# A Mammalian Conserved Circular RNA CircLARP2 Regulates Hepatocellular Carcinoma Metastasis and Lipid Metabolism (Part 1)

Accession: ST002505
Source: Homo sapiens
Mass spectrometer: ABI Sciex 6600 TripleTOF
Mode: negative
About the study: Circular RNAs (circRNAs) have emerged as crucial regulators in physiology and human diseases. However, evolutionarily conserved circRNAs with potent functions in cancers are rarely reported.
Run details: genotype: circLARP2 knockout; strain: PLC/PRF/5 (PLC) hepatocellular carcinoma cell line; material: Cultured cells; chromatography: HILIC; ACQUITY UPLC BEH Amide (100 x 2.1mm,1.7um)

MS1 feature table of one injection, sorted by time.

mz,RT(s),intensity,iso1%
368.058,534,2.6e3,-
565.052,535,1.5e3,-
248.022,535,1.2e3,-
204.033,536,1.9e3,-
195.048,537,1.0e3,-
280.032,537,1.0e3,-
740.293,538,1.0e3,-
242.080,538,2.2e3,-
385.005,539,1.0e3,-
372.974,539,1.6e3,-
195.052,539,1.1e3,-
350.104,540,2.8e3,-
346.056,540,2.1e3,-
129.019,540,2.0e3,-
296.037,540,1.9e3,24
171.137,540,1.0e3,-
683.269,541,2.5e3,-
295.997,541,1.1e3,-
387.120,541,1.8e3,-
247.038,541,1.4e3,-
565.051,541,1.2e3,-
192.023,541,6.9e3,-
112.040,541,2.3e3,-
372.969,542,1.7e3,-
234.913,543,2.3e3,-
427.078,543,1.8e3,25
131.082,543,1.2e3,-
247.042,543,1.1e3,-
296.035,543,1.6e3,-
323.026,543,1.3e3,-
171.140,543,1.1e3,-
239.015,544,2.1e3,-
372.973,544,1.3e3,-
248.024,545,1.2e3,-
296.039,546,1.6e3,-
402.995,547,3.4e3,-
387.113,547,1.5e3,-
147.030,547,1.1e3,-
385.004,547,1.1e3,-
172.957,547,1.0e3,-
515.293,547,1.0e3,-
176.936,547,1.1e3,-
242.080,547,2.1e3,-
247.039,547,1.3e3,-
427.075,548,1.4e3,-
323.033,548,1.0e3,-
182.059,549,1.3e3,-
426.024,549,1.4e3,-
138.019,549,1.1e3,13
201.025,549,1.2e3,-
145.098,550,2.3e3,-
427.074,552,1.2e3,-
426.021,552,1.2e3,-
174.944,553,1.5e3,12
296.036,553,1.5e3,21
368.059,554,1.6e3,-
217.003,555,2.0e3,-
204.033,556,1.8e3,-
248.023,556,1.3e3,-
141.016,557,2.9e3,-
242.077,558,1.5e3,-
182.059,558,1.1e3,-
300.049,559,1.2e3,-
402.994,559,2.2e3,-
346.057,560,1.5e3,-
182.058,560,1.1e3,-
294.000,561,1.7e3,-
195.050,561,1.3e3,-
155.045,561,1.1e3,-
166.983,561,1.2e3,-
201.024,562,1.2e3,-
236.988,562,1.2e3,-
387.116,562,1.2e3,-
427.076,562,1.2e3,-
683.268,563,1.6e3,-
173.104,563,1.0e3,-
248.972,564,1.2e3,-
204.033,564,1.6e3,-
239.016,565,1.6e3,-
346.055,565,1.5e3,-
247.038,565,1.3e3,-
368.057,566,1.4e3,-
482.100,567,1.7e3,-
239.015,567,1.5e3,-
350.101,568,1.3e3,-
221.058,569,2.6e3,9
193.024,569,1.4e3,-
426.079,569,1.2e3,-
155.048,570,1.1e3,-
217.003,571,1.9e3,-
190.018,571,1.4e3,-
242.079,571,1.2e3,-
174.946,571,1.5e3,-
606.072,571,1.4e3,-
293.995,572,1.5e3,-
350.102,572,1.4e3,-
201.025,572,1.0e3,-
204.034,573,1.5e3,-
293.997,573,1.4e3,-
217.000,574,2.1e3,-
242.078,576,1.1e3,-
154.062,579,8.8e3,8
154.946,579,4.3e3,-
166.982,579,1.4e3,-
172.957,579,3.3e3,-
136.936,581,1.9e3,-
265.147,585,1.4e3,17
194.905,586,3.2e3,-
116.928,587,2.1e3,-
556.000,591,3.0e3,-
680.037,591,1.2e3,-
154.947,594,1.4e3,-
138.018,594,1.3e3,-
188.938,596,1.4e3,-
171.138,597,1.8e3,-
194.906,599,2.7e3,-
248.972,599,3.8e3,-
146.966,600,1.1e3,-
258.920,606,2.1e3,-
258.918,610,1.9e3,20
138.017,610,1.5e3,11
258.922,612,2.2e3,-
219.172,614,1.2e3,-
248.972,616,3.8e3,-
283.263,617,2.5e3,-
188.940,617,1.6e3,-
96.960,620,1.2e3,-
136.936,622,1.4e3,-
75.962,622,1.9e3,-
180.033,624,2.7e3,-
220.147,624,1.1e3,22
114.934,624,1.4e3,-
152.035,624,1.4e3,-
138.019,624,2.3e3,11
255.232,625,3.6e3,21
233.154,625,2.9e3,-
158.128,625,1.3e3,-
183.139,625,2.3e3,-
129.092,625,1.3e3,-
119.946,626,1.1e3,-
94.980,626,8.0e3,-
154.947,626,4.2e3,-
143.110,626,3.2e3,-
233.152,627,2.5e3,-
166.050,627,1.0e3,-
248.971,628,3.3e3,-
199.170,628,2.0e3,-
250.144,628,1.8e3,-
136.937,628,1.6e3,-
96.959,628,1.3e3,-
220.150,628,1.2e3,-
138.017,628,1.9e3,-
119.946,629,1.4e3,-
183.140,629,2.0e3,-
135.972,629,3.1e3,-
223.027,629,1.1e3,-
233.156,630,2.8e3,-
114.936,630,1.4e3,-
141.016,630,1.1e3,-
172.958,631,2.5e3,-
119.016,631,1.9e3,-
250.142,631,1.7e3,-
220.144,631,1.1e3,-
233.152,632,2.9e3,-
158.127,632,1.4e3,-
196.010,632,1.0e3,-
220.149,632,1.3e3,-
250.145,632,1.8e3,-
78.966,633,1.1e3,-
141.017,633,1.3e3,-
158.128,634,1.3e3,-
117.928,634,1.1e3,-
283.262,635,2.2e3,-
183.137,635,1.9e3,-
75.964,636,1.3e3,-
185.154,637,2.8e3,-
136.936,637,1.6e3,-
121.029,637,5.9e3,12
231.942,637,1.4e3,-
134.894,637,1.4e3,-
265.145,638,2.4e3,-
141.016,638,1.3e3,-
183.004,638,1.2e3,-
255.234,638,3.0e3,-
77.969,638,1.6e3,-
219.175,639,1.9e3,-
255.230,641,3.5e3,-
283.263,641,2.7e3,24
158.126,641,1.4e3,-
166.049,641,1.0e3,-
183.140,641,2.2e3,-
223.026,641,1.3e3,-
233.157,642,2.7e3,-
143.107,642,4.2e3,-
158.127,642,1.8e3,8
227.203,642,1.1e3,-
196.011,642,1.2e3,-
96.960,643,1.8e3,-
188.939,643,1.1e3,-
154.947,643,3.2e3,-
248.974,644,3.4e3,-
220.146,644,1.5e3,-
183.007,645,1.1e3,-
265.148,645,2.2e3,-
78.966,645,1.2e3,-
223.031,646,1.1e3,-
152.035,646,1.7e3,-
199.170,647,2.9e3,-
255.233,647,4.4e3,-
219.174,647,1.5e3,-
172.141,647,1.1e3,-
213.184,648,1.1e3,-
233.155,648,3.7e3,-
141.018,648,1.2e3,-
185.153,648,2.5e3,-
134.894,649,1.5e3,-
223.030,649,1.1e3,-
114.935,649,1.9e3,-
136.936,650,1.5e3,-
183.004,650,1.5e3,-
196.009,651,1.5e3,-
129.092,651,1.5e3,-
183.135,651,1.9e3,-
135.045,651,1.0e3,-
158.129,652,1.4e3,-
220.145,652,1.5e3,-
171.139,652,8.0e3,-
154.947,652,3.7e3,-
77.969,654,1.2e3,-
129.090,654,1.8e3,-
255.234,654,3.9e3,-
265.148,654,2.4e3,-
96.959,654,2.2e3,-
152.036,654,1.4e3,-
160.935,655,1.1e3,-
227.198,655,1.0e3,-
146.965,655,8.2e3,-
141.017,655,1.3e3,17
199.173,656,2.1e3,-
114.933,656,1.6e3,-
196.011,656,1.5e3,-
143.107,656,5.6e3,-
219.174,656,2.0e3,-
283.263,657,2.9e3,-
248.971,657,3.2e3,-
183.002,657,1.4e3,-
255.231,658,3.8e3,-
223.029,658,1.1e3,-
213.187,658,1.0e3,-
213.183,658,1.0e3,-
152.038,658,1.6e3,-
199.170,658,2.7e3,-
183.005,658,1.3e3,-
129.091,659,1.7e3,-
136.938,659,1.5e3,-
233.157,660,3.0e3,-
141.923,660,1.6e3,-
293.178,660,1.0e3,-
136.933,661,1.1e3,-
231.942,661,2.0e3,-
143.108,662,4.7e3,10
114.935,662,1.8e3,-
117.928,662,1.9e3,-
250.143,662,2.1e3,-
172.958,662,1.7e3,-
89.024,663,2.8e3,-
283.264,663,3.0e3,-
152.035,663,2.2e3,-
227.203,663,1.0e3,-
158.128,664,1.7e3,-
219.178,664,1.6e3,-
149.023,664,1.1e3,-
233.155,664,3.5e3,-
255.235,664,3.9e3,-
220.147,664,1.7e3,-
227.202,664,1.4e3,-
138.021,665,2.8e3,-
185.154,665,3.4e3,16
114.937,665,1.7e3,-
180.033,665,4.6e3,-
199.169,666,3.2e3,-
141.924,666,1.9e3,-
141.016,666,1.4e3,-
250.146,667,1.8e3,-
117.926,667,1.5e3,-
666.063,667,1.2e3,-
223.027,667,1.1e3,-
196.008,668,1.6e3,-
119.016,668,1.0e3,-
255.232,669,3.9e3,-
250.141,669,1.8e3,-
183.002,669,1.7e3,-
227.200,669,1.5e3,-
122.033,669,1.3e3,-
119.947,669,1.3e3,-
199.169,669,2.7e3,22
220.144,669,1.7e3,-
143.106,669,4.1e3,-
183.004,669,1.6e3,-
172.956,670,1.4e3,-
134.893,670,1.2e3,-
196.012,670,2.1e3,-
250.147,670,1.9e3,-
117.927,670,1.7e3,-
75.962,670,1.3e3,-
220.150,671,1.9e3,-
231.941,671,1.9e3,-
62.988,671,1.3e3,-
119.017,671,1.2e3,-
248.972,671,3.1e3,-
149.024,671,1.6e3,-
196.009,671,1.5e3,-
60.993,671,1.4e3,-
87.008,671,1.2e3,-
185.154,672,3.9e3,-
227.204,672,1.3e3,-
79.957,672,1.4e3,-
117.929,672,2.1e3,-
220.144,672,1.7e3,-
172.958,672,1.4e3,-
232.930,672,1.0e3,-
223.026,673,1.2e3,-
250.143,673,1.9e3,-
114.936,673,1.4e3,-
87.010,673,1.0e3,-
117.931,673,1.4e3,-
146.023,673,1.0e3,-
122.034,673,1.0e3,-
172.142,674,1.4e3,-
135.969,674,3.3e3,-
183.007,674,1.4e3,-
250.147,675,2.1e3,-
141.017,675,2.1e3,-
166.049,675,1.1e3,13
154.949,675,1.9e3,-
227.201,675,1.2e3,-
77.969,675,1.0e3,-
219.175,676,1.9e3,-
134.896,676,1.5e3,-
172.956,676,1.2e3,-
78.918,676,1.1e3,-
265.147,676,2.8e3,-
213.187,676,1.3e3,-
248.975,677,2.8e3,-
265.151,677,2.4e3,-
121.029,677,6.2e3,-
99.925,677,4.8e3,-
219.178,677,1.9e3,-
152.038,677,1.4e3,-
135.971,678,4.6e3,-
231.946,678,1.4e3,-
114.935,678,2.3e3,-
158.126,679,2.3e3,-
129.092,679,2.0e3,-
89.026,679,1.7e3,-
283.263,680,3.4e3,21
172.958,680,1.8e3,-
241.216,680,1.0e3,-
220.149,680,2.0e3,-
172.144,680,1.2e3,-
196.011,681,1.5e3,-
138.019,681,3.1e3,-
141.926,681,1.7e3,-
223.026,683,1.3e3,25
183.138,683,2.8e3,-
135.046,683,1.2e3,-
87.008,683,1.0e3,-
233.154,683,3.6e3,20
256.239,683,1.1e3,-
172.141,684,1.7e3,-
220.146,685,1.9e3,-
119.946,685,1.3e3,-
212.005,685,1.1e3,-
248.972,686,3.1e3,-
219.175,686,2.0e3,-
149.024,686,1.0e3,-
180.033,686,4.9e3,-
136.937,687,1.1e3,-
73.029,687,7.9e3,-
154.949,687,2.2e3,-
79.957,687,1.1e3,-
141.923,688,1.8e3,-
152.034,688,1.4e3,-
220.147,688,2.2e3,-
135.044,688,1.2e3,-
255.232,688,4.2e3,-
172.957,688,1.7e3,-
223.032,688,1.0e3,-
199.170,689,3.1e3,-
231.943,689,2.2e3,-
219.174,689,1.9e3,-
248.974,689,2.7e3,-
227.201,689,1.4e3,14
117.928,689,1.8e3,-
183.004,689,1.7e3,-
223.028,690,1.2e3,-
114.934,690,1.9e3,-
196.007,690,1.7e3,-
250.142,691,1.9e3,21
119.016,691,1.1e3,-
